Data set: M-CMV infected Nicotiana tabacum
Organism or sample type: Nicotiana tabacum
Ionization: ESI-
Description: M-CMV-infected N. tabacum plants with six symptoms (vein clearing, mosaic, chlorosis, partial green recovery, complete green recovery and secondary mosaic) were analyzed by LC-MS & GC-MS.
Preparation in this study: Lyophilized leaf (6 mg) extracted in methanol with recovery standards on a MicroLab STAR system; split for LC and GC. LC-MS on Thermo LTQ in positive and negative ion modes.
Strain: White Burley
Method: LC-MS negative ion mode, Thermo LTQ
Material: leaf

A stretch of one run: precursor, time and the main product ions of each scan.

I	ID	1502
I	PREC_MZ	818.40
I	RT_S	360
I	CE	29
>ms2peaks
285.44 : 3
656.65 : 2
670.58 : 26
671.52 : 31
682.98 : 2
685.23 : 3
687.60 : 6
697.62 : 99
698.62 : 14
727.70 : 9
728.65 : 3
740.84 : 4
741.72 : 15
742.75 : 12
743.77 : 4
756.63 : 100
786.79 : 4
787.75 : 3
789.87 : 4
799.78 : 2
801.45 : 3
//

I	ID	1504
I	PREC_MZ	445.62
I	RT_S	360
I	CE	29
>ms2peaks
190.99 : 13
295.21 : 6
313.27 : 100
314.22 : 21
331.28 : 19
332.37 : 5
415.32 : 39
416.44 : 13
427.44 : 14
428.55 : 5
//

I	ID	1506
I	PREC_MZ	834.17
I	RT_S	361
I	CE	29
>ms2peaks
671.47 : 31
672.53 : 4
697.50 : 74
698.52 : 26
699.64 : 10
700.78 : 31
701.73 : 14
702.81 : 4
741.62 : 11
742.80 : 31
743.78 : 13
744.77 : 3
756.50 : 100
757.62 : 20
//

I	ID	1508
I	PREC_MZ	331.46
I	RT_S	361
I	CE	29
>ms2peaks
313.37 : 100
314.33 : 21
331.36 : 26
//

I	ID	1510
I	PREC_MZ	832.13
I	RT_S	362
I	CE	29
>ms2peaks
697.54 : 3
699.74 : 100
700.78 : 63
741.85 : 89
742.80 : 56
756.66 : 4
815.67 : 2
//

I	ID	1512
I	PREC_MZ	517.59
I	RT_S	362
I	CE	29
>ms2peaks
341.39 : 3
385.40 : 68
386.42 : 21
427.52 : 100
428.52 : 26
487.50 : 4
488.36 : 2
501.38 : 3
517.46 : 5
//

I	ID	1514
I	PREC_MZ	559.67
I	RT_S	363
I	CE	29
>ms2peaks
427.45 : 100
428.47 : 31
//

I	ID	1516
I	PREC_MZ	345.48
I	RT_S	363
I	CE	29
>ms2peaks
313.32 : 100
314.29 : 23
331.30 : 29
332.24 : 8
//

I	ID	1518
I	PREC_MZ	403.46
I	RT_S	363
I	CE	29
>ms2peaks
148.95 : 11
313.33 : 82
314.37 : 17
331.31 : 16
332.46 : 5
385.38 : 3
387.31 : 100
388.35 : 32
//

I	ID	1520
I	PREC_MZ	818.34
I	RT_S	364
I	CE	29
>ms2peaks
573.97 : 4
670.97 : 13
671.65 : 36
687.73 : 4
696.96 : 5
697.57 : 86
698.57 : 17
727.75 : 11
728.78 : 6
741.50 : 16
742.56 : 17
743.61 : 6
756.67 : 100
786.51 : 3
789.69 : 3
801.47 : 3
//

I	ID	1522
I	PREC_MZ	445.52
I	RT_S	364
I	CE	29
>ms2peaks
191.02 : 13
295.35 : 5
313.33 : 100
314.27 : 21
331.23 : 20
332.33 : 4
415.31 : 39
416.46 : 14
427.41 : 15
428.56 : 6
//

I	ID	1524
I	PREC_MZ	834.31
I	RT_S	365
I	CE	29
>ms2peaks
671.46 : 28
672.59 : 7
697.53 : 73
698.55 : 21
699.67 : 9
700.77 : 29
701.72 : 14
702.71 : 3
741.69 : 9
742.79 : 31
743.81 : 13
744.91 : 4
756.50 : 100
757.63 : 20
//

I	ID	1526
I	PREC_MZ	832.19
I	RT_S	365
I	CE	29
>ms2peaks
697.51 : 6
699.76 : 100
700.80 : 66
741.81 : 86
742.80 : 67
756.58 : 7
//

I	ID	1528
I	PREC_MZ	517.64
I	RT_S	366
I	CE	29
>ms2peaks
341.49 : 4
385.41 : 70
386.50 : 18
427.46 : 100
428.50 : 37
487.56 : 4
501.37 : 2
517.55 : 5
//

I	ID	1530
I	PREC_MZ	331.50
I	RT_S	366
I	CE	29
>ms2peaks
313.38 : 100
314.33 : 23
331.34 : 25
//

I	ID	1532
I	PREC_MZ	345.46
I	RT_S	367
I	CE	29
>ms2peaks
313.36 : 100
314.31 : 22
331.39 : 29
332.32 : 8
//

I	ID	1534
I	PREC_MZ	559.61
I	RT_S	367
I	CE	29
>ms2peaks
427.38 : 100
428.43 : 34
//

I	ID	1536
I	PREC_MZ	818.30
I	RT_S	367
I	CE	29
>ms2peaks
255.34 : 4
562.38 : 2
670.77 : 10
671.60 : 41
681.71 : 3
687.24 : 7
687.97 : 3
697.63 : 100
698.56 : 28
699.82 : 3
727.71 : 16
728.89 : 5
741.52 : 22
742.59 : 34
743.45 : 12
756.65 : 99
785.37 : 3
786.80 : 4
787.72 : 3
789.58 : 4
801.80 : 5
816.68 : 3
//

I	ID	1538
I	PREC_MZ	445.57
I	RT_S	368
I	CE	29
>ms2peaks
190.99 : 12
191.98 : 2
295.31 : 5
313.30 : 100
314.38 : 20
331.23 : 20
332.40 : 5
415.39 : 40
416.45 : 13
427.37 : 13
428.52 : 5
//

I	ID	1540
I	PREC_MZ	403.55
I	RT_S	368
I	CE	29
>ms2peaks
148.86 : 11
313.28 : 76
314.21 : 17
331.26 : 16
332.32 : 5
387.37 : 100
388.39 : 30
//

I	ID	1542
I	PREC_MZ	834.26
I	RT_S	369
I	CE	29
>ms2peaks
671.55 : 27
672.61 : 5
697.53 : 77
698.51 : 21
699.65 : 8
700.69 : 31
701.69 : 16
702.77 : 4
741.64 : 12
742.76 : 30
743.79 : 12
744.78 : 3
756.59 : 100
757.64 : 20
//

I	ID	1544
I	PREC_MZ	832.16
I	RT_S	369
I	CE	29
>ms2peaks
671.57 : 2
697.66 : 5
699.77 : 100
700.85 : 56
741.83 : 91
742.84 : 55
756.66 : 6
//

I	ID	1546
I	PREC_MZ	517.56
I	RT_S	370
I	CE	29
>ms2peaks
341.39 : 4
385.31 : 68
386.48 : 21
427.39 : 100
428.50 : 32
487.23 : 4
488.54 : 2
517.61 : 6
//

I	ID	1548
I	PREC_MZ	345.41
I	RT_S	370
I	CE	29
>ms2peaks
313.36 : 100
314.35 : 20
331.30 : 30
332.34 : 8
//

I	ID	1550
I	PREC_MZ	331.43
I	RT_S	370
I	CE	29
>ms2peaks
313.28 : 100
314.26 : 23
331.30 : 26
//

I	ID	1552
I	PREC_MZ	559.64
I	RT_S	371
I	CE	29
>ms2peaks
427.42 : 100
428.47 : 31
//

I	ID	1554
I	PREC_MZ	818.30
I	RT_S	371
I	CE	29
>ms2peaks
560.47 : 2
670.95 : 8
671.57 : 29
697.58 : 100
698.61 : 17
727.85 : 10
728.95 : 3
741.01 : 2
741.69 : 15
742.60 : 7
743.57 : 2
744.71 : 3
756.52 : 92
789.77 : 2
799.73 : 2
800.72 : 2
801.83 : 4
//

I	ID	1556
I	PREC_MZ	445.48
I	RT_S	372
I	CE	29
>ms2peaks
190.99 : 11
295.27 : 6
313.37 : 100
314.43 : 18
331.40 : 20
332.46 : 4
415.48 : 41
416.45 : 12
427.37 : 14
428.41 : 5
//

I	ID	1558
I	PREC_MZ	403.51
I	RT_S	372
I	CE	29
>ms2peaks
148.81 : 10
313.25 : 78
314.38 : 18
331.27 : 16
332.23 : 4
387.37 : 100
388.30 : 33
//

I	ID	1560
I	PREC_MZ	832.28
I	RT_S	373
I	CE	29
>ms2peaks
697.64 : 3
699.80 : 100
700.78 : 50
741.86 : 86
742.80 : 49
756.53 : 5
//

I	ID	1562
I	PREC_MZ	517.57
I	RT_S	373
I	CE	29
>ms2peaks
341.43 : 4
385.33 : 69
386.40 : 22
427.40 : 100
428.44 : 35
487.46 : 4
517.54 : 7
//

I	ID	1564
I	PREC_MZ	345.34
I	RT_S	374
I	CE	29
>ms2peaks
313.39 : 100
314.42 : 20
331.31 : 30
332.32 : 8
//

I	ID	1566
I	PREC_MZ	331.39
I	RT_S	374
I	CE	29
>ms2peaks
313.38 : 100
314.34 : 21
331.31 : 25
//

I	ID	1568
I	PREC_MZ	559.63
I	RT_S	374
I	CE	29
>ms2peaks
427.40 : 100
428.40 : 30
//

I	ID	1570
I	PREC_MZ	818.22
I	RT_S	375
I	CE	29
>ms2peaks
670.91 : 9
671.53 : 34
681.89 : 4
697.47 : 100
698.54 : 17
727.69 : 5
740.49 : 3
741.53 : 13
742.79 : 4
756.01 : 6
756.65 : 81
789.83 : 2
//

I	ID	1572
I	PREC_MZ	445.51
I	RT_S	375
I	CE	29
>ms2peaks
190.93 : 14
295.32 : 5
313.33 : 100
314.40 : 21
331.32 : 21
332.38 : 6
415.46 : 39
416.44 : 13
427.44 : 14
428.42 : 6
//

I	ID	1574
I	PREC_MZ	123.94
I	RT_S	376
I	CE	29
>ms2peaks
61.69 : 51
79.62 : 29
90.74 : 16
96.91 : 2
104.97 : 9
105.85 : 2
123.89 : 100
//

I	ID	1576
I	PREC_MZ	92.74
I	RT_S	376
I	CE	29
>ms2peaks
60.92 : 1
74.11 : 1
92.70 : 100
//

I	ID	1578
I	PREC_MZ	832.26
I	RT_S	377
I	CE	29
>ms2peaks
472.49 : 2
528.99 : 2
670.98 : 11
671.64 : 30
683.92 : 2
684.71 : 5
697.51 : 95
698.68 : 7
699.68 : 62
700.72 : 19
709.68 : 17
711.51 : 24
712.62 : 4
741.72 : 50
742.84 : 14
755.93 : 19
756.64 : 100
768.75 : 13
769.64 : 4
770.63 : 17
771.65 : 3
800.99 : 2
//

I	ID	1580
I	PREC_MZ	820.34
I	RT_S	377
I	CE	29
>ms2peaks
671.51 : 42
672.50 : 20
697.61 : 100
698.57 : 62
699.53 : 11
741.61 : 11
742.68 : 5
755.94 : 6
756.57 : 92
757.56 : 52
//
